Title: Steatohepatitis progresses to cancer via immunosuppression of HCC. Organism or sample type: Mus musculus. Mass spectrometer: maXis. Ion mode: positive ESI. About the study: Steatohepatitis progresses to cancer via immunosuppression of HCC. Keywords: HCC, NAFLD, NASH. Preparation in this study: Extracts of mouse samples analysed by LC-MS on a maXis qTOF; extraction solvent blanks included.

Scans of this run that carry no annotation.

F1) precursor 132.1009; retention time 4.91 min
132.103 100
86.096 82

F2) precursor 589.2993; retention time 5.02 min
589.294 100
587.290 27
572.325 9
563.191 9
467.229 18
466.225 47
465.223 22
464.210 19
463.207 29
462.837 9
462.202 11
448.232 8
447.207 11
430.233 8
422.241 8
407.215 8
406.219 18
348.203 9
347.173 9
346.185 13
343.158 8
331.162 13
299.134 19
297.118 8
285.188 8
257.128 8
157.095 8
142.059 8

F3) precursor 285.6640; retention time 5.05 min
277.153 11
276.192 10
272.152 40
269.139 9
269.100 12
263.153 9
260.144 57
260.112 12
251.139 55
248.119 11
245.145 11
243.122 9
242.131 48
233.130 38
224.123 100
216.125 10
215.116 32
215.061 9
211.149 9
206.261 11
206.113 40
200.114 22
197.104 10
196.097 10
185.091 19
175.142 8
135.001 9
105.068 8

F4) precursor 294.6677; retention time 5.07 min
293.150 19
283.143 13
279.016 17
272.150 28
246.121 14
241.094 14
239.182 14
236.132 14
236.113 14
232.110 55
223.106 55
222.103 14
218.125 16
214.101 25
205.098 100
199.023 13
193.026 12
189.061 14
178.090 16
161.134 13
154.985 23
145.099 35
128.061 13
113.962 59
108.091 14
107.084 13
105.070 14
101.066 13

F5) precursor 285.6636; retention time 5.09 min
283.163 20
274.156 19
272.155 79
271.119 17
269.097 9
263.149 38
261.146 8
260.146 100
252.147 11
251.139 50
251.087 8
243.088 10
242.135 40
236.135 9
233.131 95
233.090 8
225.131 11
224.124 99
215.118 54
206.113 30
203.057 9
200.110 17
197.107 12
191.103 8
189.037 8
178.089 12
134.102 10
81.069 15

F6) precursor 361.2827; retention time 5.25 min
361.280 100
359.321 36
355.705 11
345.243 10
342.246 11
341.315 25
341.267 14
335.380 10
324.287 38
307.212 11
294.102 12
290.202 13
280.170 10
273.180 11
257.133 13
245.185 16
182.120 10
166.023 11
160.119 10
159.009 12
158.103 14
149.085 10
137.097 10
114.057 10
99.079 11
99.045 12
97.104 11
95.084 13

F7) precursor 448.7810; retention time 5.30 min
447.280 29
447.242 57
446.780 44
446.280 100
438.264 13
437.780 16
437.280 21
436.271 12
429.233 13
428.765 12
428.263 11
419.265 13
413.306 11
411.224 15
410.764 11
401.762 11
395.751 10
391.286 10
389.270 16
371.252 17
355.261 35
353.243 16
281.224 10
173.133 12
161.133 11
159.116 19
147.114 11
133.101 13

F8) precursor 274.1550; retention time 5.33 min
274.153 100
268.781 55
263.146 42
262.796 32
259.170 56
251.058 39
250.178 47
242.136 75
241.152 31
234.133 32
233.124 73
227.055 31
224.124 48
224.061 38
219.064 35
213.119 31
209.120 32
200.102 30
189.042 32
177.050 65
171.048 49
161.093 35
156.087 39
154.987 29
133.096 30
121.099 29
110.103 35
109.103 79

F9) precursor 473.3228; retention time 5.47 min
473.320 100
471.309 28
471.280 30
457.327 54
455.317 38
439.314 45
430.257 40
421.315 22
291.199 34
231.190 23
217.157 57
207.139 24
205.160 33
204.063 26
199.145 29
193.158 32
188.149 27
187.144 27
177.166 27
176.153 24
173.129 63
161.132 21
159.116 54
149.128 33
131.085 26
121.104 32
119.083 22
109.102 25

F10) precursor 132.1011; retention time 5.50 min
132.100 100
122.022 6
112.028 5
87.099 6
86.097 66

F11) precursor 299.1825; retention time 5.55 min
299.180 100
297.232 15
289.149 10
288.074 9
287.189 9
283.176 16
281.211 8
281.158 17
277.102 9
277.080 10
275.128 12
263.998 15
257.254 10
245.077 10
243.063 8
208.072 10
173.054 7
159.076 10
156.069 9
155.104 12
147.116 10
147.035 8
137.094 12
130.087 12
119.088 12
111.080 13
110.070 12
95.086 15

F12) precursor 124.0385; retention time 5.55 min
124.039 100
106.029 4

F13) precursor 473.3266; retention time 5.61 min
471.266 35
457.332 100
455.317 78
439.320 65
437.308 83
427.325 45
425.303 38
409.311 72
407.297 57
233.157 47
209.150 39
207.177 41
205.116 33
201.166 49
193.160 43
191.143 37
187.146 80
185.133 37
178.170 38
177.161 89
175.146 55
173.134 80
171.114 44
149.093 35
147.115 75
145.102 35
123.117 45
119.087 41

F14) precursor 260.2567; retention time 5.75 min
260.254 100
247.126 3
244.251 4
243.251 13
242.243 43
232.028 5
224.239 6
220.165 3
212.233 4
207.020 5
203.138 3
199.063 5
194.984 6
188.141 5
187.019 4
182.081 2
167.008 4
156.101 5
154.090 2
131.000 4
112.072 5
109.103 5
83.087 3

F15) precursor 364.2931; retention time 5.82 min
364.292 100
362.297 13
360.689 15
353.273 21
346.311 11
343.132 21
330.139 12
326.185 12
319.278 14
318.286 20
316.142 10
314.724 22
291.270 25
265.141 11
263.122 13
257.112 20
251.166 11
244.038 14
230.255 11
216.180 11
203.121 11
197.132 10
171.068 17
163.110 10
150.134 10
149.070 9
147.111 14
126.047 15

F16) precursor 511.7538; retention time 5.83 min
509.326 14
501.820 14
501.270 11
500.745 59
500.244 100
496.604 9
496.284 15
491.652 8
481.080 43
440.948 10
389.169 8
371.245 8
353.038 10
335.033 12
291.033 9
277.122 9
243.171 11
237.028 8
203.177 14
203.023 9
177.127 8
173.131 16
161.134 10
140.068 10
121.098 13
109.099 9
95.091 9
85.027 9

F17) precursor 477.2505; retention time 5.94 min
477.246 8
475.365 6
475.278 4
474.359 11
474.332 7
467.269 9
458.336 5
457.321 7
457.296 8
456.370 4
450.256 14
449.258 100
447.813 4
438.324 4
432.248 5
431.241 27
428.329 4
414.239 5
395.232 4
393.208 4
391.226 4
275.210 4
229.149 4
189.156 4
177.167 5
161.130 5
144.023 4
111.854 4

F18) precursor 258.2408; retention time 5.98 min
258.238 100
245.137 10
240.233 24
234.130 14
233.132 12
229.229 8
228.232 19
225.129 24
224.116 10
212.238 28
207.116 14
201.911 13
201.093 7
198.221 12
197.101 16
173.135 12
170.077 10
160.043 14
151.070 12
149.012 11
147.117 13
135.116 12
116.066 9
110.898 12
97.993 10
97.105 9
83.083 13
81.069 14

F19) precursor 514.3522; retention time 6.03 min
514.351 100
512.339 8
512.244 2
511.303 2
496.279 2
495.262 12
493.246 2
485.346 4
485.291 1
484.338 7
467.264 6
466.333 2
465.251 5
449.254 8
438.336 2
432.247 2
431.247 6
429.242 2
413.232 8
402.317 1
396.231 2
357.278 2
355.196 2
306.053 2
173.136 1
159.083 1
126.035 2
121.099 2

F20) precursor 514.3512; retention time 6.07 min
514.351 100
512.338 21
512.087 3
511.298 6
496.255 4
495.255 17
494.322 4
493.252 5
492.693 3
485.347 6
484.337 5
475.766 4
467.255 4
466.250 6
465.253 5
449.253 6
448.238 4
447.247 4
431.249 13
419.316 3
413.233 6
395.227 4
356.180 3
299.203 4
267.158 3
188.151 3
147.118 3
145.055 3

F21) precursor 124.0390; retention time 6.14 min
124.087 17
124.039 100
123.088 6
123.055 18

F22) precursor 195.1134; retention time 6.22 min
195.114 100
186.103 32
180.095 22
179.108 16
173.979 16
163.038 22
157.024 25
150.052 29
140.072 19
135.084 12
135.043 70

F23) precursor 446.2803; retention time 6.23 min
446.279 100
444.279 19
443.360 9
443.284 16
432.255 10
431.254 25
429.296 9
417.242 9
416.229 96
409.280 9
403.224 11
395.290 10
388.203 22
387.223 13
376.200 16
372.203 10
353.200 16
350.177 9
314.127 11
271.182 18
232.145 11
231.146 10
217.128 23
202.116 12
199.121 11
185.107 14
142.124 9
132.100 18

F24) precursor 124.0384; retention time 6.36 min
124.039 100
80.049 14

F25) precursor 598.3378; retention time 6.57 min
596.319 8
580.337 9
577.315 11
575.329 12
567.336 5
549.321 6
529.316 6
511.302 6
356.267 14
355.258 37
285.079 6
255.211 6
250.249 9
247.169 7
227.141 6
217.117 6
216.946 6
209.064 21
208.058 100
190.051 38
185.101 5
163.148 6
163.053 6
162.054 57
160.117 6
158.053 6
151.124 7
147.113 6

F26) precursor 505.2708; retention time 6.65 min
505.269 100
503.366 16
503.263 14
502.340 13
487.354 21
486.336 28
485.257 13
484.730 11
475.226 16
458.334 16
457.327 13
442.123 15
439.315 16
439.174 13
419.189 12
411.330 18
390.239 12
248.178 12
185.125 14
180.054 16
179.045 85
162.021 28
149.130 16
142.026 13
131.086 14
119.083 15
116.017 14
107.085 13

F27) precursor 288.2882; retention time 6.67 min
288.286 100
286.717 9
286.190 12
280.204 5
271.282 6
270.282 24
269.156 5
268.263 17
264.146 5
255.159 6
254.940 9
252.275 7
240.270 19
237.131 4
235.131 12
234.794 4
232.117 9
228.078 6
227.100 5
204.946 5
197.191 4
191.071 4
149.097 5
130.073 8
119.082 7
96.083 7
93.073 5
83.087 9

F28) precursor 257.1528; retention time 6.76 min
253.106 9
248.145 8
246.145 46
245.104 7
243.142 25
237.141 25
234.135 88
233.124 10
225.132 100
216.126 26
207.121 9
203.058 9
198.113 10
191.100 10
186.106 7
184.092 22
179.108 8
179.082 9
179.039 9
177.083 8
170.078 10
161.074 8
157.069 8
144.061 11
109.100 9
93.070 19
91.054 9
81.072 10

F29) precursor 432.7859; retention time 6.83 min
431.249 55
422.285 25
421.780 22
421.277 100
416.332 7
415.207 10
414.323 12
414.249 11
413.285 11
413.237 78
412.777 33
412.270 52
411.768 9
411.266 9
403.775 8
403.266 30
396.307 8
396.225 9
395.224 39
394.264 9
358.281 35
357.276 96
275.191 7
221.153 9
215.176 8
175.144 7
133.096 8
119.086 12

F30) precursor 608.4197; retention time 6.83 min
608.421 100
600.923 4
600.387 4
599.916 13
599.408 6
590.408 5
468.267 9
467.260 12
450.257 16
449.258 43
447.239 13
432.245 15
431.245 24
429.228 10
417.257 10
414.243 4
413.233 12
412.269 4
411.265 9
403.264 7
395.223 10
358.277 35
357.275 81
275.196 5
243.211 6
175.145 5
161.132 5
135.117 7

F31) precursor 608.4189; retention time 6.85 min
608.420 100
600.422 10
599.922 10
599.413 10
468.264 5
467.271 16
450.243 5
449.257 46
447.242 13
432.247 7
431.249 22
429.232 7
418.228 5
417.260 6
415.244 5
414.237 15
413.235 28
411.266 9
396.229 5
395.225 7
394.251 5
375.288 7
358.281 20
357.277 78
275.202 5
247.167 5
243.209 6
195.136 5

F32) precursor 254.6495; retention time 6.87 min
246.147 23
245.138 8
243.141 19
239.101 8
234.137 91
233.923 10
227.852 9
225.132 100
225.074 9
216.125 16
213.112 8
211.840 7
204.105 11
198.107 9
192.025 8
191.101 10
185.051 10
184.093 8
174.090 12
173.066 8
168.086 10
143.058 14
135.117 15
126.033 8
123.112 8
107.082 8
95.086 13
93.069 10

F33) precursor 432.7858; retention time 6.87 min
432.783 10
431.245 69
421.781 36
421.279 46
414.319 8
414.241 16
413.284 13
413.235 34
412.771 32
412.270 60
403.270 35
397.307 8
396.300 9
395.225 11
395.017 8
394.258 10
359.284 8
358.282 14
357.277 100
355.233 7
353.174 7
339.272 9
271.198 8
265.273 8
215.176 13
211.143 9
149.129 7
119.087 9

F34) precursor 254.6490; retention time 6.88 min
253.110 8
246.149 18
243.141 28
235.108 10
234.140 100
233.128 34
229.089 11
225.852 9
225.130 83
224.125 11
216.121 31
207.121 17
204.114 10
202.099 8
197.118 9
197.097 10
193.090 9
191.102 9
190.100 16
178.092 12
177.086 16
170.991 10
170.075 19
164.077 9
107.087 13
95.083 18
93.074 8

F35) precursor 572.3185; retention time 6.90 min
572.316 100
570.311 7
569.271 10
556.323 6
554.295 10
548.676 6
536.292 12
525.195 6
523.292 7
520.298 6
519.286 19
518.286 57
500.273 7
449.261 16
413.231 10
346.278 8
300.260 29
299.255 90
294.079 7
276.065 6
270.091 5
220.040 13
187.115 5
176.091 35
158.079 51
140.070 15
122.061 17
94.065 6

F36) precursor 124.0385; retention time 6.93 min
124.211 5
124.088 25
124.038 100
123.401 4
123.058 11

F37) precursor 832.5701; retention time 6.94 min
442.282 4
441.277 21
440.276 100
438.198 3
437.193 14
422.264 8
379.221 3
357.279 3
300.261 8
299.256 46
268.261 7

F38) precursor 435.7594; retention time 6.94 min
435.765 42
433.340 10
432.244 12
431.246 19
422.268 10
421.778 8
416.319 8
414.235 10
413.278 7
413.236 11
412.780 12
404.272 6
403.769 12
398.328 6
395.219 14
379.169 6
358.282 10
357.274 27
299.258 100
268.780 6
268.263 10
189.157 6
161.130 7
154.939 6
147.114 7
137.134 6
135.120 10
133.100 6

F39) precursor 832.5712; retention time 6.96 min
442.278 4
441.280 21
440.276 100
437.192 15
422.266 9
300.262 7
299.256 46

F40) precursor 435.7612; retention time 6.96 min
435.758 23
434.258 7
433.265 12
431.249 14
426.754 11
421.779 7
417.165 7
415.317 9
413.228 15
412.771 11
412.274 6
403.775 11
394.768 8
357.276 22
301.061 7
299.256 100
268.262 19
203.179 7
180.962 6
175.145 6
173.024 7
161.130 15
155.009 9
149.136 6
120.092 7
119.085 10
95.085 10
81.072 7

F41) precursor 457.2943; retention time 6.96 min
457.290 100
455.350 53
455.274 8
454.333 8
450.295 6
446.797 7
441.332 9
435.765 16
423.321 6
422.296 6
421.776 9
416.281 16
415.276 30
413.237 6
397.317 9
381.256 6
357.275 11
337.207 7
329.251 10
301.221 11
285.243 7
219.141 7
187.152 6
177.165 8
161.132 14
145.101 9
121.100 14
109.062 8

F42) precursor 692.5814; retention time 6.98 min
357.271 3
301.290 21
300.288 70
283.283 20
282.278 100
264.265 7
252.265 6
211.207 5

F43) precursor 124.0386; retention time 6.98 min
124.037 100
116.972 4
84.058 5
80.047 8
79.058 3
78.031 5

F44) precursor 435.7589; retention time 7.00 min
435.759 14
433.350 7
426.777 11
422.270 8
421.352 10
417.336 9
416.327 7
399.328 6
379.080 7
374.166 6
358.281 11
326.298 6
320.154 7
307.283 6
300.255 6
299.257 100
299.177 8
268.265 24
247.165 9
212.270 6
191.172 9
174.071 6
162.142 6
146.104 6
145.100 7
136.928 8
98.985 6
81.076 7

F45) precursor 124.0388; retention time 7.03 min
124.086 13
124.039 100
123.091 21
123.056 2

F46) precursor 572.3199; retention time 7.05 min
572.322 100
570.425 10
570.387 9
570.279 11
569.426 8
569.289 10
564.858 11
547.295 8
536.304 17
519.289 20
518.285 62
509.218 10
500.279 12
440.259 9
394.391 8
357.134 8
355.268 13
305.241 9
300.255 13
299.259 54
220.035 9
219.206 7
213.126 7
204.095 7
176.090 12
158.079 11
140.066 27
139.039 7

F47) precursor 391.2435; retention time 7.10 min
391.242 100
389.325 3
389.265 7
389.160 3
380.921 4
373.257 3
372.209 3
371.337 6
371.234 3
354.277 5
347.195 7
345.223 4
322.227 3
290.213 3
217.158 3
215.101 3
184.070 6
178.165 3
177.146 3
176.936 3
167.070 7
156.080 3
141.074 3
134.993 4
123.117 3
121.098 3
110.070 3
88.072 3

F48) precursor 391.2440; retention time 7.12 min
391.242 100
389.344 5
389.259 6
389.225 5
372.311 6
371.260 6
358.715 9
347.197 20
338.179 6
331.243 4
330.153 5
299.109 4
261.212 4
247.054 7
221.093 6
215.076 5
203.183 7
200.115 4
184.120 4
179.148 5
174.951 4
149.129 7
149.092 4
147.121 7
135.072 4
134.074 5
119.084 5
97.027 4

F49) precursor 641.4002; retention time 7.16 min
641.403 100
639.407 5
639.349 3
638.892 5
638.397 17
637.881 2
580.724 2
520.145 2
499.787 2
469.324 2
464.437 2
439.310 2
424.395 2
368.143 3
360.388 2
317.279 2
313.282 2
296.118 2
221.005 2
183.112 2
176.087 2
175.142 2
155.138 2
153.071 2
152.071 9
134.060 9
124.001 2
119.088 2

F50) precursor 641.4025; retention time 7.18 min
641.400 100
639.411 8
639.284 2
638.405 16
638.313 3
603.412 3
601.290 3
593.331 2
575.962 2
526.299 2
388.758 3
318.195 2
315.198 2
310.227 3
277.894 2
213.127 2
200.093 2
199.150 2
197.123 2
190.152 2
188.070 2
187.145 3
177.157 5
168.039 3
152.068 7
145.103 2
135.063 3
134.060 14

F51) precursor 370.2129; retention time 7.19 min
368.244 20
358.705 47
357.198 12
356.205 25
354.292 35
352.312 34
350.310 14
350.200 11
349.699 21
347.694 32
347.197 100
346.829 11
340.227 11
333.244 11
329.678 11
328.940 15
325.380 14
278.284 13
277.215 16
242.103 13
215.184 12
204.150 11
177.006 14
170.999 12
169.101 11
158.994 14
135.119 18
85.029 11
